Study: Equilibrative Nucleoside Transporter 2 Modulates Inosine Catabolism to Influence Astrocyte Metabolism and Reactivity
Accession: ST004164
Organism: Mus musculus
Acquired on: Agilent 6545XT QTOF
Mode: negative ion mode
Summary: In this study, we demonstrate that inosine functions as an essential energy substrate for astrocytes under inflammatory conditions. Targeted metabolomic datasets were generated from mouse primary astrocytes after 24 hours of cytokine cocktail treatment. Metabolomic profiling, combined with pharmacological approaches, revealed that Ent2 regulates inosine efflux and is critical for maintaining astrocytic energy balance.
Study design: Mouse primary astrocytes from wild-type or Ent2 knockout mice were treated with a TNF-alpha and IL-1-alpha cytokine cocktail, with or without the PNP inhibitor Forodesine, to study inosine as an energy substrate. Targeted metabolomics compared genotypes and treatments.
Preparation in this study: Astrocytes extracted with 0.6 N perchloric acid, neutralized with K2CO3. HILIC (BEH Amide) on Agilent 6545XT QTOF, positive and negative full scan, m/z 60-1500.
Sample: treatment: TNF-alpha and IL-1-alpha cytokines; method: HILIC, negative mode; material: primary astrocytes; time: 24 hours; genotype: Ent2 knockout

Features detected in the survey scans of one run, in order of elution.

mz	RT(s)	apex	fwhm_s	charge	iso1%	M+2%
120.0	553	2.9e2	5	-	-	-
116.9	556	2.6e2	7	-	-	-
477.7	558	3.5e2	11	-	-	-
303.5	560	3.4e2	8	-	-	-
233.0	560	2.9e2	11	-	-	-
221.0	561	2.9e2	4	-	-	-
463.1	561	2.9e2	5	-	-	-
426.1	562	3.3e2	4	-	-	-
234.9	564	3.6e2	15	-	-	-
120.0	565	2.9e2	3	-	-	-
478.1	573	2.9e2	4	-	-	-
484.1	574	3.5e2	13	-	-	-
199.0	575	2.6e2	2	-	-	-
120.0	579	3.5e2	5	-	-	-
233.0	582	3.4e2	11	-	-	-
466.9	582	3.1e2	6	-	-	-
372.1	583	2.9e2	12	-	-	-
463.0	583	2.8e2	5	-	-	-
221.0	583	2.6e2	4	-	-	-
344.0	585	3.0e2	21	-	-	-
80.9	588	3.1e2	15	-	-	-
208.0	588	2.8e2	4	-	-	-
116.9	589	2.8e2	3	-	-	-
484.1	589	3.4e2	2	-	-	-
234.9	591	3.4e2	48	-	-	-
120.0	591	3.5e2	10	-	-	-
489.4	593	3.2e2	8	-	-	-
478.1	593	3.1e2	11	-	-	-
116.9	595	3.2e2	3	-	-	-
301.0	597	2.7e2	5	-	-	-
80.9	598	2.4e2	3	-	-	-
208.0	598	2.6e2	4	-	-	-
221.0	601	2.5e2	4	-	-	-
80.9	604	2.9e2	4	-	-	-
260.1	605	3.4e2	42	-	-	-
344.0	605	3.1e2	30	-	-	-
463.1	606	3.3e2	12	-	-	-
120.0	606	3.1e2	4	-	-	-
97.0	607	2.9e2	3	-	-	-
281.1	607	2.7e2	5	-	-	-
281.5	608	3.4e2	7	-	-	-
62.0	612	3.4e2	10	-	-	-
489.7	612	3.0e2	6	-	-	-
347.1	614	2.6e2	4	-	-	-
199.0	614	3.2e2	15	-	-	-
208.0	614	3.0e2	8	-	-	-
489.1	614	2.7e2	5	-	-	-
463.1	615	3.3e2	7	-	-	-
281.1	618	2.9e2	5	-	-	-
456.1	619	2.6e2	5	-	-	-
85.0	620	3.5e2	4	-	-	-
281.5	621	2.9e2	6	-	-	-
478.1	624	3.6e2	4	-	-	-
120.0	625	3.1e2	3	-	-	-
462.6	625	2.8e2	5	-	-	-
467.2	625	2.9e2	8	-	-	-
97.0	627	2.7e2	11	-	-	-
301.0	627	2.6e2	11	-	-	-
489.1	628	2.9e2	3	-	-	-
489.7	631	3.5e2	3	-	-	-
208.0	632	3.4e2	22	-	-	-
62.0	633	3.4e2	4	-	-	-
372.1	634	2.6e2	3	-	-	-
116.9	635	3.1e2	5	-	-	-
462.6	635	3.6e2	2	-	-	-
456.0	636	2.6e2	5	-	-	-
62.0	637	3.2e2	7	-	-	-
463.0	637	3.6e2	4	-	-	-
347.1	638	3.1e2	6	-	-	-
272.1	638	2.8e2	8	-	-	-
381.7	638	2.6e2	3	-	-	-
372.1	639	3.0e2	3	-	-	-
281.1	640	3.2e2	5	-	-	-
237.6	640	2.9e2	10	-	-	-
456.1	641	3.4e2	7	-	-	-
463.0	641	3.5e2	3	-	-	-
66.0	643	3.5e2	16	-	-	-
281.5	643	3.4e2	8	-	-	-
120.0	643	3.3e2	2	-	-	-
199.0	644	2.6e2	2	-	-	-
120.0	646	3.5e2	2	-	-	-
550.4	646	3.4e2	5	-	-	-
97.0	647	3.0e2	3	-	-	-
281.1	648	3.2e2	18	-	-	-
237.6	648	2.6e2	2	-	-	-
456.0	649	3.7e2	10	-	-	-
467.4	649	3.0e2	5	-	-	-
85.0	649	3.0e2	3	-	-	-
608.1	650	3.0e2	13	-	-	-
116.9	651	3.2e2	6	-	-	-
62.0	651	3.0e2	8	-	-	-
301.0	652	3.2e2	3	-	-	-
544.8	653	3.1e2	6	-	-	-
272.1	653	2.8e2	3	-	-	-
404.1	654	3.1e2	10	-	-	-
80.9	656	2.8e2	3	-	-	-
469.4	660	3.2e2	4	-	-	-
281.5	664	3.4e2	5	-	-	-
462.6	667	3.3e2	13	-	-	-
550.4	667	3.3e2	4	-	-	-
484.4	668	2.8e2	3	-	-	-
608.1	668	3.3e2	2	-	-	-
445.1	668	3.2e2	5	-	-	-
97.0	668	2.8e2	3	-	-	-
80.9	669	2.8e2	6	-	-	-
116.9	671	2.9e2	6	-	-	-
85.0	672	3.0e2	4	-	-	-
234.9	673	3.5e2	20	-	-	-
550.1	673	3.1e2	3	-	-	-
97.0	677	3.7e2	11	-	-	-
460.1	677	3.3e2	3	-	-	-
484.4	677	2.6e2	3	-	-	-
434.1	677	2.6e2	5	-	-	-
451.6	677	3.1e2	5	-	-	-
512.6	679	3.0e2	2	-	-	-
352.4	680	3.0e2	3	-	-	-
550.8	680	2.7e2	9	-	-	-
329.1	681	2.7e2	5	-	-	-
474.8	682	3.1e2	16	-	-	-
85.0	682	2.8e2	4	-	-	-
234.9	683	3.6e2	7	-	-	-
434.1	683	3.4e2	4	-	-	-
495.1	683	2.9e2	5	-	-	-
512.7	683	2.7e2	5	-	-	-
471.3	684	3.7e2	16	-	-	-
440.8	684	2.9e2	6	-	-	-
361.1	685	2.7e2	4	-	-	-
478.4	685	3.5e2	4	-	-	-
425.6	686	3.1e2	8	-	-	-
426.6	687	3.7e2	18	-	-	-
338.9	687	3.7e2	12	-	-	-
80.9	689	3.5e2	6	-	-	-
460.1	689	3.2e2	23	-	-	-
454.1	689	2.7e2	6	-	-	-
167.0	689	2.4e2	3	-	-	-
347.1	689	3.6e2	4	-	-	-
395.1	689	3.4e2	7	-	-	-
345.0	689	3.4e2	13	-	-	-
416.6	690	3.3e2	19	-	-	-
312.0	690	2.9e2	4	-	-	-
352.4	691	3.3e2	15	-	-	-
391.1	691	3.2e2	15	-	-	-
434.1	691	3.6e2	12	-	-	-
176.9	691	3.2e2	4	-	-	-
456.6	692	3.2e2	4	-	-	-
478.4	692	3.0e2	6	-	-	-
396.1	692	3.2e2	4	-	-	-
451.6	693	3.7e2	18	-	-	-
411.1	693	3.6e2	3	-	-	-
457.1	693	2.6e2	4	-	-	-
475.1	694	3.2e2	10	-	-	-
259.1	694	3.2e2	7	-	-	-
62.0	694	3.0e2	7	-	-	-
451.8	694	3.6e2	4	-	-	-
167.0	694	2.8e2	6	-	-	-
434.1	695	3.6e2	8	-	-	-
396.8	695	3.6e2	4	-	-	-
425.6	695	3.4e2	5	-	-	-
85.0	695	2.9e2	3	-	-	-
544.1	696	3.3e2	19	-	-	-
516.6	697	3.0e2	8	-	-	-
397.0	697	2.4e2	5	-	-	-
452.1	698	3.3e2	4	-	-	-
304.0	698	2.9e2	4	-	-	-
312.0	701	3.6e2	3	-	-	-
478.4	702	3.5e2	38	-	-	-
623.4	703	3.5e2	17	-	-	-
329.1	703	3.3e2	10	-	-	-
312.1	703	2.9e2	6	-	-	-
451.6	703	3.5e2	10	-	-	-
467.6	703	3.0e2	3	-	-	-
550.8	704	2.7e2	10	-	-	-
434.1	704	3.4e2	5	-	-	-
425.6	704	2.6e2	5	-	-	-
373.1	706	3.5e2	49	-	-	-
463.4	706	3.4e2	14	-	-	-
179.0	707	3.1e2	9	-	-	-
419.1	709	3.5e2	3	-	-	-
445.0	709	3.1e2	2	-	-	-
396.4	709	3.5e2	10	-	-	-
391.1	711	3.0e2	4	-	-	-
329.1	711	3.0e2	6	-	-	-
62.0	712	2.6e2	5	-	-	-
312.1	713	3.5e2	4	-	-	-
79.0	713	3.2e2	9	-	-	-
451.9	715	2.8e2	7	-	-	-
155.9	716	3.6e2	7	-	-	-
347.1	716	3.0e2	3	-	-	-
361.1	716	3.1e2	4	-	-	-
617.5	717	3.5e2	45	-	-	-
272.1	718	3.1e2	4	-	-	-
404.1	720	2.8e2	4	-	-	-
623.1	723	3.0e2	10	-	-	-
347.1	723	2.6e2	6	-	-	-
73.0	725	3.0e2	4	-	-	-
468.7	729	3.7e2	9	-	-	-
471.2	729	3.1e2	4	-	-	-
344.0	731	2.7e2	5	-	-	-
451.7	732	3.4e2	8	-	-	-
272.1	733	3.5e2	6	-	-	-
